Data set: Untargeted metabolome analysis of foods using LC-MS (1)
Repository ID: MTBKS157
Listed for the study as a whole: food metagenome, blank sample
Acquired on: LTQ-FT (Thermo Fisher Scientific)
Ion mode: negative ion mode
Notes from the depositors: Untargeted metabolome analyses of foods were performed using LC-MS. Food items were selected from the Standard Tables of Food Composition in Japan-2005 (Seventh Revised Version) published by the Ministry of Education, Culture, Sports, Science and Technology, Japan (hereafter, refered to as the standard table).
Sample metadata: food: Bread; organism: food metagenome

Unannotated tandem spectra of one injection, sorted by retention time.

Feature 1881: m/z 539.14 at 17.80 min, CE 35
161.03|16  178.98|8  197.05|12  280.95|7  341.09|29  377.14|7  383.25|21  425.07|30  442.99|21  503.19|100

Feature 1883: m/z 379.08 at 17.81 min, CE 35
143.07|7  160.99|100  162.07|7  178.97|40  180.07|6  262.83|8  280.77|29  341.02|47  342.00|11  343.08|12

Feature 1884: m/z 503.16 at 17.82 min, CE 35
161.17|28  178.88|66  323.18|100  341.22|57  385.27|42  396.71|21  435.09|18  443.07|31  449.14|18  456.82|60

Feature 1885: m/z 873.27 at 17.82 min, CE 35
492.97|12  664.75|18  715.83|34  755.44|10  756.96|100  777.11|29  835.09|57  836.83|69  837.44|8  854.26|16

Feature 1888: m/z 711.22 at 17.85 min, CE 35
502.76|4  605.18|2  665.11|100  692.18|4

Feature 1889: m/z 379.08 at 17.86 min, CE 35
142.95|12  161.07|100  161.91|11  178.98|56  221.07|7  262.90|7  280.77|28  341.01|41  342.24|15  343.08|8

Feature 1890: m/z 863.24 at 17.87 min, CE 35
503.17|5  545.22|6  587.04|4  604.95|3  665.07|14  707.17|5  749.23|7  767.06|3  803.18|3  827.22|100

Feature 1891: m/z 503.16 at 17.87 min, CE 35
160.98|49  178.92|62  323.13|96  341.20|100  385.27|65  396.31|32  442.97|39  456.90|75  467.26|22  484.82|36

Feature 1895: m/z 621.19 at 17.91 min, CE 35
221.18|31  232.93|9  262.83|13  279.05|55  341.08|45  382.87|10  443.16|19  502.92|100  560.76|16  574.77|14

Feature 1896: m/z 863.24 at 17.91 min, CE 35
503.07|3  545.14|6  587.00|2  605.00|4  665.26|11  707.24|6  749.16|5  803.12|2  827.22|100

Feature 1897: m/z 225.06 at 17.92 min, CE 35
157.10|3  167.00|4  178.98|100  181.08|2

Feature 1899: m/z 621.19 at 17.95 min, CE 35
178.96|43  279.17|73  340.90|100  383.16|16  425.07|50  441.72|17  442.84|93  459.46|21  503.08|100  530.14|10

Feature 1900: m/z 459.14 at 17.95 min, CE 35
179.15|43  333.17|23  340.99|16  342.78|44  383.24|19  390.87|100  401.16|32  413.05|39  423.21|74  441.13|25

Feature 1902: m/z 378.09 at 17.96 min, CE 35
160.98|84  162.03|100  178.88|45  180.01|26  222.13|9  264.01|16  280.73|14  281.87|59  341.34|28  342.14|52

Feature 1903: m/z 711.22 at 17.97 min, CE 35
370.13|10  511.82|13  546.39|17  615.88|6  621.44|4  641.05|8  665.75|100  666.41|34  675.21|6  676.13|8

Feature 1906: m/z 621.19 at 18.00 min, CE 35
278.96|100  323.15|7  341.16|55  383.09|20  424.99|55  442.84|44  471.05|14  502.96|79  574.96|11  585.11|14

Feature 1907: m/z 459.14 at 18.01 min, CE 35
161.15|41  221.10|35  246.57|50  289.05|34  315.19|76  341.03|100  348.94|30  358.91|36  365.07|85  369.17|31

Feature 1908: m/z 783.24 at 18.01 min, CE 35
340.89|25  383.29|9  424.95|10  442.84|10  502.78|26  545.27|8  587.02|34  604.97|17  665.01|100  665.65|3

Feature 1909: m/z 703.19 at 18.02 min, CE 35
340.96|23  502.77|24  503.82|17  545.17|44  587.17|29  588.32|30  605.18|15  665.28|100  666.30|35  667.21|24

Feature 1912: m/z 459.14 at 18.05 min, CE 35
187.16|52  242.09|19  279.19|40  340.95|64  369.12|32  412.29|28  413.08|100  420.81|39  423.56|30  441.11|18

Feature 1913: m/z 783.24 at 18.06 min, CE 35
280.68|5  341.06|11  383.29|8  425.03|10  442.97|18  502.97|36  545.24|17  587.12|38  604.93|29  665.20|100

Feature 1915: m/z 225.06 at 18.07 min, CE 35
156.95|5  179.00|100

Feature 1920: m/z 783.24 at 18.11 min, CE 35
323.23|5  340.79|11  383.25|15  442.93|14  503.12|31  545.30|14  587.03|19  605.06|16  665.18|100  699.14|6

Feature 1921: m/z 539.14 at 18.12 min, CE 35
160.99|25  179.07|11  340.97|29  379.13|14  383.23|13  425.06|39  443.06|22  503.20|100  504.20|23  505.24|26

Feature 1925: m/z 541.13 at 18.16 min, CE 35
161.02|22  199.00|10  340.94|40  383.31|16  425.02|35  442.94|22  480.88|11  503.23|100  504.33|28  505.18|21

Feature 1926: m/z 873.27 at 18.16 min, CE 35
368.96|53  459.13|30  758.65|100  783.51|84  814.22|29  826.63|52  835.28|15  837.01|73  854.77|29

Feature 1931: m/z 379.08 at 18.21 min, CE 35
161.01|100  162.03|17  179.02|67  221.04|12  262.78|12  280.84|32  340.53|12  341.14|42  342.28|9  343.18|15

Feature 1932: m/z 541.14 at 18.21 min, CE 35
161.01|15  198.98|6  280.92|9  341.14|18  383.27|17  425.05|25  442.75|13  503.17|100  504.29|29  505.27|16

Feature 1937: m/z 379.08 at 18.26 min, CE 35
160.94|100  162.03|14  179.04|58  221.05|9  262.98|11  280.94|39  282.01|7  341.22|46  342.20|12  343.19|11

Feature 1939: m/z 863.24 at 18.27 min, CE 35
341.06|5  425.15|4  545.26|4  587.00|5  604.99|6  665.08|35  707.21|10  767.00|7  827.20|100  827.88|4
